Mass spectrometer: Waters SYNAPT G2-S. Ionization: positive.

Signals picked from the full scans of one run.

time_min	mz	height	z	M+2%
13.84	365.209	3.1e2	-	-
13.84	705.518	3.0e2	-	-
13.84	931.806	3.0e2	-	-
13.84	579.551	2.9e2	-	-
13.84	119.054	2.7e2	-	-
13.84	327.205	2.4e2	-	-
13.84	507.376	1.9e2	-	-
13.87	677.462	4.6e2	1	-
13.87	539.926	4.3e2	-	-
13.87	171.144	3.6e2	-	-
13.87	350.257	2.9e2	-	-
13.87	99.048	2.4e2	-	-
13.87	427.318	2.3e2	-	-
13.90	537.500	4.1e2	-	-
13.90	469.360	3.5e2	-	-
13.90	402.364	3.4e2	-	-
13.90	164.098	2.7e2	-	-
13.90	233.113	2.2e2	-	-
13.96	68.042	4.4e2	-	-
13.96	255.131	2.9e2	-	-
13.96	168.107	2.5e2	-	-
13.96	77.031	2.1e2	-	-
13.99	132.049	4.7e2	-	-
13.99	221.147	4.5e2	-	-
13.99	313.275	4.1e2	-	-
13.99	121.057	3.8e2	-	-
13.99	745.563	3.2e2	-	-
13.99	283.078	2.9e2	-	-
13.99	208.116	2.8e2	-	-
13.99	262.179	2.8e2	-	-
13.99	397.274	2.6e2	-	-
13.99	355.074	2.2e2	-	-
14.03	195.118	3.8e2	-	-
14.03	258.144	3.6e2	-	-
14.03	703.482	3.1e2	-	-
14.03	194.087	2.9e2	-	-
14.03	185.077	2.4e2	-	-
14.06	193.140	3.9e2	-	-
14.06	250.176	3.4e2	-	-
14.06	159.060	3.4e2	-	-
14.06	114.084	3.4e2	-	-
14.06	169.103	3.3e2	-	-
14.06	735.560	3.1e2	-	-
14.06	113.083	2.9e2	-	-
14.06	195.121	2.9e2	-	-
14.06	259.162	2.8e2	-	-
14.06	84.073	2.8e2	-	-
14.06	69.038	2.6e2	-	-
14.06	139.117	2.6e2	-	-
14.06	597.098	2.3e2	-	-
14.06	371.230	1.8e2	-	-
14.09	684.600	4.6e2	-	-
14.09	723.077	4.2e2	-	-
14.09	654.625	4.0e2	-	-
14.09	698.617	3.9e2	-	-
14.09	244.128	3.7e2	-	-
14.09	256.128	3.5e2	-	-
14.09	281.100	3.4e2	-	-
14.09	338.345	3.0e2	-	-
14.09	664.477	2.7e2	-	-
14.09	201.109	2.6e2	-	-
14.09	142.093	2.6e2	-	-
14.09	369.354	2.3e2	-	-
14.13	484.264	4.3e2	-	-
14.13	664.533	4.2e2	-	-
14.13	775.617	3.5e2	-	-
14.13	271.095	3.1e2	-	-
14.13	717.591	2.9e2	-	-
14.13	592.144	2.2e2	-	-
14.13	435.209	2.2e2	-	-
14.13	707.513	2.1e2	-	-
14.18	523.485	4.0e2	-	-
14.18	205.139	3.1e2	-	-
14.18	228.121	2.4e2	-	-
14.18	193.123	2.4e2	-	-
14.18	975.806	2.3e2	-	-
14.18	156.107	2.1e2	-	-
14.21	199.143	2.8e2	-	-
14.21	846.688	2.8e2	-	-
14.21	692.529	2.3e2	-	-
14.25	154.113	3.9e2	-	-
14.25	108.049	3.3e2	-	-
14.25	703.515	3.2e2	-	-
14.25	136.065	3.1e2	-	-
14.25	80.043	2.5e2	-	-
14.25	174.144	2.4e2	-	-
14.25	677.511	2.3e2	-	-
14.28	722.575	4.5e2	-	-
14.28	785.307	3.8e2	-	-
14.28	335.127	3.8e2	-	-
14.28	905.758	3.2e2	1	-
14.28	485.314	3.0e2	-	-
14.28	693.523	3.0e2	-	-
14.28	761.582	2.9e2	-	-
14.28	490.220	2.8e2	-	-
14.28	231.129	2.6e2	-	-
14.28	460.205	2.6e2	-	-
14.28	272.160	2.4e2	-	-
14.28	453.218	2.4e2	-	-
14.28	205.115	2.3e2	-	-
